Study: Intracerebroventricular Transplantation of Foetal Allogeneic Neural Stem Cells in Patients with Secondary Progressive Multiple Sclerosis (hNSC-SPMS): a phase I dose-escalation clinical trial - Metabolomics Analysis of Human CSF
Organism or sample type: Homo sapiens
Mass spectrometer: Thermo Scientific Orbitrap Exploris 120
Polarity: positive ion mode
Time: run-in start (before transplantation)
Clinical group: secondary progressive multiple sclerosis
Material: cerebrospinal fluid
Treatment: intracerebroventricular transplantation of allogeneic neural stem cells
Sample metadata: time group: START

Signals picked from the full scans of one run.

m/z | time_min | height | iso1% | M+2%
245.9948 | 0.61 | 1.3e5 | - | -
92.5403 | 0.61 | 1.3e5 | - | -
140.0277 | 0.61 | 1.2e5 | - | -
111.0606 | 0.61 | 1.0e5 | - | -
140.5261 | 0.61 | 9.3e4 | - | -
471.2079 | 0.61 | 9.3e4 | - | -
232.1727 | 0.61 | 9.1e4 | - | -
72.5295 | 0.61 | 9.0e4 | - | -
399.2592 | 0.61 | 8.2e4 | - | -
90.0468 | 0.61 | 7.2e4 | - | -
234.9613 | 0.61 | 6.9e4 | - | -
86.9928 | 0.61 | 6.9e4 | - | -
113.5318 | 0.61 | 5.6e4 | - | -
472.2111 | 0.61 | 5.3e4 | - | -
103.5482 | 0.61 | 2.5e5 | - | -
87.0806 | 0.61 | 2.1e5 | - | -
325.0888 | 0.61 | 2.0e5 | - | -
84.0345 | 0.61 | 2.0e5 | - | -
80.5320 | 0.61 | 1.7e5 | - | -
143.0485 | 0.61 | 1.3e5 | - | -
142.0517 | 0.61 | 1.0e5 | - | -
368.1557 | 0.61 | 7.0e4 | - | -
355.9801 | 0.61 | 6.7e4 | - | -
124.0418 | 0.62 | 4.3e5 | - | -
130.0863 | 0.62 | 3.0e5 | - | -
133.0972 | 0.62 | 2.2e5 | - | -
107.0398 | 0.62 | 1.4e5 | - | -
287.9593 | 0.62 | 1.0e5 | - | -
156.0768 | 0.62 | 4.6e5 | - | -
309.9746 | 0.62 | 1.8e5 | - | -
215.0878 | 0.62 | 1.5e5 | - | -
311.9720 | 0.62 | 1.1e5 | - | -
116.0708 | 0.62 | 1.0e5 | - | -
160.1808 | 0.62 | 8.2e4 | - | -
140.0683 | 0.62 | 7.1e5 | - | -
291.9765 | 0.62 | 4.2e5 | - | -
250.9499 | 0.62 | 3.2e5 | - | -
270.9581 | 0.62 | 2.1e5 | - | -
293.9741 | 0.62 | 1.4e5 | - | -
284.9381 | 0.62 | 1.1e5 | - | -
522.8999 | 0.63 | 6.9e5 | - | -
590.8874 | 0.63 | 6.0e5 | 32 | 27
402.9026 | 0.63 | 2.0e5 | - | -
524.8970 | 0.63 | 1.7e5 | - | -
727.8639 | 0.63 | 1.6e5 | - | -
426.9173 | 0.63 | 1.6e5 | - | -
660.8735 | 0.63 | 1.5e5 | - | -
681.3702 | 0.63 | 1.5e5 | - | -
728.8613 | 0.63 | 1.3e5 | - | -
358.9299 | 0.63 | 1.2e5 | - | -
266.9275 | 0.63 | 1.2e5 | - | -
494.9051 | 0.63 | 1.1e5 | - | -
253.9095 | 0.63 | 1.0e5 | - | -
236.9069 | 0.63 | 9.9e4 | - | -
316.9709 | 0.63 | 9.5e4 | - | -
658.8745 | 0.63 | 6.2e5 | - | -
782.8506 | 0.63 | 4.5e5 | 41 | -
862.8362 | 0.63 | 4.4e5 | - | -
714.8628 | 0.63 | 3.5e5 | 51 | -
304.8944 | 0.63 | 2.9e5 | - | -
918.8252 | 0.63 | 2.8e5 | 44 | -
177.9961 | 0.63 | 2.3e5 | - | -
334.9150 | 0.63 | 2.2e5 | - | -
783.3514 | 0.63 | 2.0e5 | 91 | -
688.8578 | 0.63 | 1.7e5 | - | -
646.8755 | 0.63 | 1.7e5 | - | -
470.8899 | 0.63 | 1.4e5 | - | -
538.8773 | 0.63 | 1.4e5 | - | -
674.8516 | 0.63 | 1.3e5 | - | -
953.3201 | 0.63 | 1.3e5 | - | -
606.8649 | 0.63 | 1.1e5 | - | -
177.0610 | 0.63 | 8.9e4 | - | -
931.8257 | 0.63 | 8.6e4 | - | -
850.8379 | 0.64 | 3.7e5 | 71 | -
440.8693 | 0.64 | 1.9e5 | - | -
298.1875 | 0.64 | 1.9e5 | - | -
372.8819 | 0.64 | 1.7e5 | - | -
885.3330 | 0.64 | 1.5e5 | - | -
790.8391 | 0.64 | 1.5e5 | - | -
156.0421 | 0.64 | 1.4e5 | - | -
195.0992 | 0.64 | 9.0e4 | - | -
806.8473 | 0.64 | 8.3e4 | - | -
798.8264 | 0.64 | 7.4e4 | - | -
726.3619 | 0.64 | 6.5e5 | 136 | -
692.3678 | 0.64 | 6.2e5 | 57 | -
665.8610 | 0.64 | 4.7e5 | - | -
411.0938 | 0.64 | 3.5e5 | 31 | -
707.1694 | 0.64 | 3.1e5 | - | -
589.8853 | 0.64 | 3.0e5 | - | -
832.8207 | 0.64 | 2.9e5 | - | -
941.8218 | 0.64 | 2.8e5 | - | -
749.3576 | 0.64 | 2.5e5 | - | -
802.3365 | 0.64 | 2.3e5 | 88 | -
817.3458 | 0.64 | 1.9e5 | - | -
337.0750 | 0.64 | 1.8e5 | - | -
463.0266 | 0.64 | 1.7e5 | - | -
599.0014 | 0.64 | 1.7e5 | - | -
858.8258 | 0.64 | 1.6e5 | - | -
892.8192 | 0.64 | 1.6e5 | - | -
576.8445 | 0.64 | 1.4e5 | - | -
291.1930 | 0.64 | 1.4e5 | - | -
325.2352 | 0.64 | 1.3e5 | - | -
263.0562 | 0.64 | 1.3e5 | - | -
756.8447 | 0.64 | 1.2e5 | - | -
829.3436 | 0.64 | 1.2e5 | - | -
541.1214 | 0.64 | 1.1e5 | - | -
185.1148 | 0.64 | 1.1e5 | - | -
960.8067 | 0.64 | 1.1e5 | - | -
654.8641 | 0.64 | 8.4e4 | - | -
718.8381 | 0.65 | 7.2e5 | - | -
424.8972 | 0.65 | 6.8e5 | - | -
952.8194 | 0.65 | 6.6e5 | 39 | 24
733.8479 | 0.65 | 6.6e5 | 25 | -
760.3552 | 0.65 | 6.5e5 | 74 | -
963.8168 | 0.65 | 6.4e5 | - | -
699.8546 | 0.65 | 6.3e5 | - | -
293.2087 | 0.65 | 6.3e5 | 16 | -
492.8843 | 0.65 | 5.9e5 | - | -
794.3489 | 0.65 | 5.7e5 | 114 | -
835.8293 | 0.65 | 5.6e5 | - | -
786.8252 | 0.65 | 5.5e5 | - | -
854.8129 | 0.65 | 5.1e5 | - | -
862.3367 | 0.65 | 5.1e5 | - | -
628.8593 | 0.65 | 4.9e5 | - | -
191.0767 | 0.65 | 4.9e5 | - | -
696.8462 | 0.65 | 4.5e5 | - | -
658.3743 | 0.65 | 4.5e5 | - | -
381.2977 | 0.65 | 3.9e5 | - | -
185.0420 | 0.65 | 3.8e5 | - | -
964.3178 | 0.65 | 3.7e5 | - | -
948.8065 | 0.65 | 3.6e5 | - | -
930.3241 | 0.65 | 3.4e5 | - | -
169.0947 | 0.65 | 3.3e5 | - | -
327.0516 | 0.65 | 3.2e5 | - | -
321.2400 | 0.65 | 3.2e5 | - | -
711.3524 | 0.65 | 3.1e5 | - | -
937.8106 | 0.65 | 2.8e5 | - | -
741.8355 | 0.65 | 2.4e5 | 65 | -
779.3400 | 0.65 | 2.3e5 | 101 | -
166.0475 | 0.65 | 2.3e5 | - | -
319.2244 | 0.65 | 2.0e5 | - | -
531.0140 | 0.65 | 2.0e5 | - | -
146.1652 | 0.65 | 1.9e5 | - | -
847.8277 | 0.65 | 1.8e5 | - | -
840.3424 | 0.65 | 1.8e5 | - | -
83.0217 | 0.65 | 1.8e5 | - | -
406.9526 | 0.65 | 1.7e5 | - | -
775.8288 | 0.65 | 1.7e5 | - | -
178.0587 | 0.65 | 1.7e5 | - | -
666.9892 | 0.65 | 1.6e5 | - | -
383.2042 | 0.65 | 1.6e5 | - | -
467.1021 | 0.65 | 1.4e5 | - | -
768.8416 | 0.65 | 1.3e5 | - | -
277.2137 | 0.65 | 1.1e5 | - | -
205.9604 | 0.65 | 1.0e5 | - | -
310.9129 | 0.65 | 7.0e5 | - | -
356.9099 | 0.65 | 6.7e5 | - | -
174.9380 | 0.65 | 6.6e5 | - | -
560.8717 | 0.65 | 6.6e5 | - | -
365.1935 | 0.65 | 5.6e5 | - | -
106.9507 | 0.65 | 4.3e5 | - | -
244.9236 | 0.65 | 3.8e5 | - | -
152.9472 | 0.65 | 2.6e5 | - | -
708.1700 | 0.65 | 2.3e5 | - | -
856.8199 | 0.65 | 2.0e5 | - | -
200.0407 | 0.65 | 1.9e5 | - | -
181.0835 | 0.65 | 1.0e5 | - | -
234.8937 | 0.66 | 6.7e5 | - | -
287.0702 | 0.66 | 2.0e5 | - | -
441.1886 | 0.66 | 5.3e5 | - | -
774.6267 | 0.66 | 2.9e5 | - | -
716.6663 | 0.66 | 2.7e5 | - | -
575.1056 | 0.66 | 2.0e5 | - | -
649.1244 | 0.66 | 1.5e5 | - | -
328.8023 | 0.67 | 5.7e5 | - | -
112.8959 | 0.67 | 1.7e5 | - | -
193.1311 | 0.67 | 1.4e5 | - | -
374.9447 | 0.67 | 1.4e5 | - | -
330.7533 | 0.67 | 7.6e5 | - | -
544.6169 | 0.67 | 7.1e5 | - | -
504.6293 | 0.67 | 7.0e5 | - | -
225.0345 | 0.67 | 6.1e5 | - | -
332.7505 | 0.67 | 5.1e5 | - | -
508.6236 | 0.67 | 5.0e5 | - | -
274.7918 | 0.67 | 4.9e5 | - | -
142.9005 | 0.67 | 4.6e5 | - | -
444.6735 | 0.67 | 4.0e5 | - | -
316.9864 | 0.67 | 4.0e5 | - | -
328.7563 | 0.67 | 3.9e5 | - | -
212.8390 | 0.67 | 3.0e5 | - | -
502.6323 | 0.67 | 2.4e5 | - | -
320.7706 | 0.67 | 2.4e5 | - | -
259.0277 | 0.67 | 1.8e5 | - | -
562.1285 | 0.67 | 1.6e5 | - | -
98.9201 | 0.67 | 1.5e5 | - | -
150.0138 | 0.67 | 1.3e5 | - | -
188.1393 | 0.68 | 7.5e5 | - | -
364.9161 | 0.68 | 7.3e5 | - | -
786.4368 | 0.68 | 7.2e5 | - | -
844.5913 | 0.68 | 7.1e5 | - | -
152.0318 | 0.68 | 6.9e5 | - | -
424.8718 | 0.68 | 6.7e5 | - | -
846.5885 | 0.68 | 6.7e5 | - | -
386.7148 | 0.68 | 6.5e5 | - | -
308.9545 | 0.68 | 6.5e5 | - | -
672.7132 | 0.68 | 6.3e5 | - | -
450.6649 | 0.68 | 6.2e5 | - | -
378.7291 | 0.68 | 5.8e5 | - | -
786.6334 | 0.68 | 5.7e5 | - | -
564.5852 | 0.68 | 5.5e5 | - | -
482.8305 | 0.68 | 5.4e5 | - | -
185.0322 | 0.68 | 5.0e5 | - | -
422.8748 | 0.68 | 5.0e5 | - | -
728.6747 | 0.68 | 4.6e5 | - | -
730.6719 | 0.68 | 4.3e5 | - | -
540.7893 | 0.68 | 4.1e5 | - | -
848.5857 | 0.68 | 4.1e5 | - | -
484.8276 | 0.68 | 3.9e5 | - | -
726.6773 | 0.68 | 3.6e5 | - | -
214.8360 | 0.68 | 3.5e5 | - | -
250.9959 | 0.68 | 3.4e5 | - | -
598.7478 | 0.68 | 3.4e5 | - | -
600.7451 | 0.68 | 3.2e5 | - | -
480.8333 | 0.68 | 3.2e5 | - | -
542.7863 | 0.68 | 3.1e5 | - | -
658.7048 | 0.68 | 3.0e5 | - | -
554.6020 | 0.68 | 2.9e5 | - | -
426.8688 | 0.68 | 2.7e5 | - | -
368.9102 | 0.68 | 2.4e5 | - | -
189.1346 | 0.68 | 2.1e5 | - | -
170.9697 | 0.68 | 2.0e5 | - | -
498.8368 | 0.68 | 6.7e5 | - | -
554.7985 | 0.68 | 6.3e5 | - | -
164.0294 | 0.68 | 6.0e5 | - | -
145.0494 | 0.68 | 5.8e5 | - | -
90.0550 | 0.68 | 5.4e5 | - | -
614.7542 | 0.68 | 4.5e5 | - | -
550.8046 | 0.68 | 3.7e5 | - | -
608.7632 | 0.68 | 3.5e5 | - | -
666.7219 | 0.68 | 3.3e5 | - | -
436.8841 | 0.68 | 3.1e5 | - | -
510.8169 | 0.68 | 2.5e5 | - | -
674.7099 | 0.68 | 2.4e5 | - | -
394.8994 | 0.68 | 1.3e5 | - | -
499.0334 | 0.69 | 7.2e5 | - | -
144.0655 | 0.69 | 7.1e5 | - | -
231.1451 | 0.69 | 6.5e5 | - | -
228.1224 | 0.69 | 4.9e5 | - | -
501.0304 | 0.69 | 3.8e5 | - | -
614.9508 | 0.69 | 3.3e5 | - | -
616.9479 | 0.69 | 3.3e5 | - | -
87.0805 | 0.69 | 3.1e5 | - | -
263.0083 | 0.69 | 2.5e5 | - | -
211.0188 | 0.69 | 2.5e5 | - | -
103.0391 | 0.69 | 2.1e5 | - | -
429.0625 | 0.69 | 1.7e5 | - | -
85.0285 | 0.69 | 1.5e5 | - | -
135.0652 | 0.69 | 1.2e5 | - | -
163.0600 | 0.69 | 1.2e5 | - | -
790.8236 | 0.69 | 1.1e5 | - | -
249.1557 | 0.69 | 6.0e5 | - | -
129.0659 | 0.69 | 4.9e5 | - | -
354.0772 | 0.69 | 3.8e5 | - | -
233.0631 | 0.69 | 2.7e5 | - | -
87.0441 | 0.69 | 2.4e5 | - | -
276.1190 | 0.69 | 2.2e5 | - | -
255.0968 | 0.69 | 2.1e5 | - | -
117.0547 | 0.69 | 2.0e5 | - | -
99.0443 | 0.69 | 1.8e5 | - | -
101.0963 | 0.69 | 1.3e5 | - | -
310.1132 | 0.70 | 6.6e5 | - | -
146.1175 | 0.70 | 4.0e5 | - | -
238.9669 | 0.70 | 3.8e5 | - | -
292.1026 | 0.70 | 2.6e5 | - | -
245.1356 | 0.70 | 2.2e5 | - | -
170.0326 | 0.70 | 2.2e5 | - | -
133.0738 | 0.70 | 1.6e5 | - | -
335.0948 | 0.70 | 1.5e5 | - | -
129.0545 | 0.70 | 1.3e5 | - | -
406.1319 | 0.70 | 9.9e4 | - | -
321.0324 | 0.70 | 9.1e4 | - | -
187.0577 | 0.70 | 3.8e5 | - | -
131.1180 | 0.70 | 2.5e5 | - | -
186.0760 | 0.70 | 1.3e5 | - | -
220.0689 | 0.70 | 1.3e5 | - | -
143.0815 | 0.70 | 1.2e5 | - | -
579.1712 | 0.70 | 1.2e5 | - | -
110.0602 | 0.70 | 5.6e4 | - | -
170.0811 | 0.70 | 4.6e4 | - | -
211.0689 | 0.71 | 7.4e5 | - | -
218.1386 | 0.71 | 7.2e5 | - | -
274.0920 | 0.71 | 7.1e5 | - | -
276.1441 | 0.71 | 6.7e5 | - | -
165.0546 | 0.71 | 6.6e5 | - | -
256.0927 | 0.71 | 6.6e5 | - | -
245.0767 | 0.71 | 6.5e5 | - | -
247.0924 | 0.71 | 6.2e5 | - | -
314.0845 | 0.71 | 6.2e5 | - | -
247.1288 | 0.71 | 6.0e5 | - | -
148.0604 | 0.71 | 5.8e5 | - | -
233.1131 | 0.71 | 5.4e5 | - | -
130.0863 | 0.71 | 5.2e5 | - | -
144.9821 | 0.71 | 5.1e5 | - | -
137.0458 | 0.71 | 5.0e5 | - | -
232.1543 | 0.71 | 4.9e5 | - | -
158.1175 | 0.71 | 4.9e5 | - | -
252.9720 | 0.71 | 4.8e5 | - | -
157.0971 | 0.71 | 4.5e5 | - | -
144.1019 | 0.71 | 4.3e5 | - | -
257.0743 | 0.71 | 4.3e5 | - | -
278.1246 | 0.71 | 3.7e5 | - | -
261.1444 | 0.71 | 3.7e5 | - | -
284.0739 | 0.71 | 3.4e5 | - | -
171.1127 | 0.71 | 3.3e5 | - | -
224.1280 | 0.71 | 3.2e5 | - | -
194.1175 | 0.71 | 3.2e5 | - | -
152.0472 | 0.71 | 3.2e5 | - | -
246.1084 | 0.71 | 2.3e5 | - | -
212.9995 | 0.71 | 2.2e5 | - | -
186.1124 | 0.71 | 2.1e5 | - | -
102.1279 | 0.71 | 2.0e5 | - | -
295.0593 | 0.71 | 2.0e5 | - | -
349.0616 | 0.71 | 1.9e5 | - | -
189.0733 | 0.71 | 1.8e5 | - | -
269.0743 | 0.71 | 1.6e5 | - | -
188.1280 | 0.71 | 1.6e5 | - | -
346.1242 | 0.71 | 1.5e5 | - | -
189.1233 | 0.71 | 1.4e5 | - | -
159.1128 | 0.71 | 1.3e5 | - | -
174.1124 | 0.71 | 1.3e5 | - | -
122.0965 | 0.71 | 1.3e5 | - | -
148.0968 | 0.71 | 1.2e5 | - | -
172.1331 | 0.71 | 1.1e5 | - | -
251.0138 | 0.71 | 1.0e5 | - | -
113.0347 | 0.71 | 1.0e5 | - | -
108.0809 | 0.71 | 9.6e4 | - | -
190.0709 | 0.71 | 9.2e4 | - | -
147.0652 | 0.71 | 8.3e4 | - | -
180.1018 | 0.71 | 7.0e4 | - | -
170.1175 | 0.71 | 6.9e4 | - | -
152.0706 | 0.71 | 6.6e4 | - | -
72.0807 | 0.71 | 6.6e5 | - | -
291.0699 | 0.71 | 5.5e5 | - | -
153.0407 | 0.71 | 5.1e5 | - | -
153.0658 | 0.71 | 4.3e5 | - | -
148.0427 | 0.71 | 3.8e5 | - | -
96.0446 | 0.71 | 3.2e5 | - | -
151.0965 | 0.71 | 2.4e5 | - | -
242.9853 | 0.71 | 2.2e5 | - | -
115.0503 | 0.71 | 2.0e5 | - | -
94.0653 | 0.71 | 2.0e5 | - | -
175.0477 | 0.71 | 1.9e5 | - | -
143.0339 | 0.71 | 1.6e5 | - | -
106.0501 | 0.71 | 1.2e5 | - | -
273.0483 | 0.71 | 1.1e5 | - | -
133.0496 | 0.71 | 1.0e5 | - | -
158.0812 | 0.71 | 9.0e4 | - | -
231.0838 | 0.71 | 8.3e4 | - | -
251.2005 | 0.71 | 6.6e4 | - | -
156.1019 | 0.71 | 5.4e4 | - | -
429.0886 | 0.71 | 5.4e4 | - | -
127.0391 | 0.71 | 4.3e5 | - | -
250.0379 | 0.71 | 4.0e5 | - | -
100.0759 | 0.71 | 3.5e5 | - | -
181.0529 | 0.71 | 2.8e5 | - | -
102.0552 | 0.71 | 2.5e5 | - | -
82.5371 | 0.71 | 1.8e5 | - | -
141.9586 | 0.71 | 1.7e5 | - | -
182.9851 | 0.71 | 1.7e5 | - | -
146.0812 | 0.71 | 1.6e5 | - | -
90.5259 | 0.71 | 1.5e5 | - | -
124.0394 | 0.71 | 1.4e5 | - | -
285.2424 | 0.71 | 1.3e5 | - | -
168.0639 | 0.71 | 1.2e5 | - | -
667.1770 | 0.71 | 1.1e5 | 64 | -
594.1583 | 0.71 | 8.8e4 | - | -
344.2149 | 0.71 | 8.3e4 | - | -
87.0918 | 0.71 | 7.3e4 | - | -
560.1317 | 0.71 | 7.2e4 | - | -
76.0393 | 0.71 | 7.0e4 | - | -
174.1277 | 0.71 | 7.0e4 | - | -
84.0445 | 0.72 | 5.5e5 | - | -
271.2268 | 0.72 | 4.7e5 | - | -
135.0029 | 0.72 | 4.4e5 | - | -
132.9873 | 0.72 | 4.4e5 | - | -
426.2179 | 0.72 | 2.2e5 | - | -
151.0353 | 0.72 | 9.9e4 | - | -
191.9621 | 0.72 | 9.1e4 | - | -
521.1357 | 0.72 | 8.9e4 | - | -
267.9952 | 0.72 | 7.8e4 | - | -
479.1427 | 0.72 | 7.1e4 | - | -
233.9820 | 0.72 | 6.9e4 | - | -
199.1805 | 0.72 | 6.1e4 | - | -
595.1559 | 0.72 | 5.7e4 | - | -
173.9570 | 0.72 | 5.0e4 | - | -
373.0251 | 0.72 | 4.6e4 | - | -
82.9450 | 0.72 | 4.6e5 | - | -
265.9980 | 0.72 | 2.4e5 | - | -
240.1805 | 0.72 | 1.1e5 | - | -
181.0718 | 0.73 | 3.5e5 | - | -
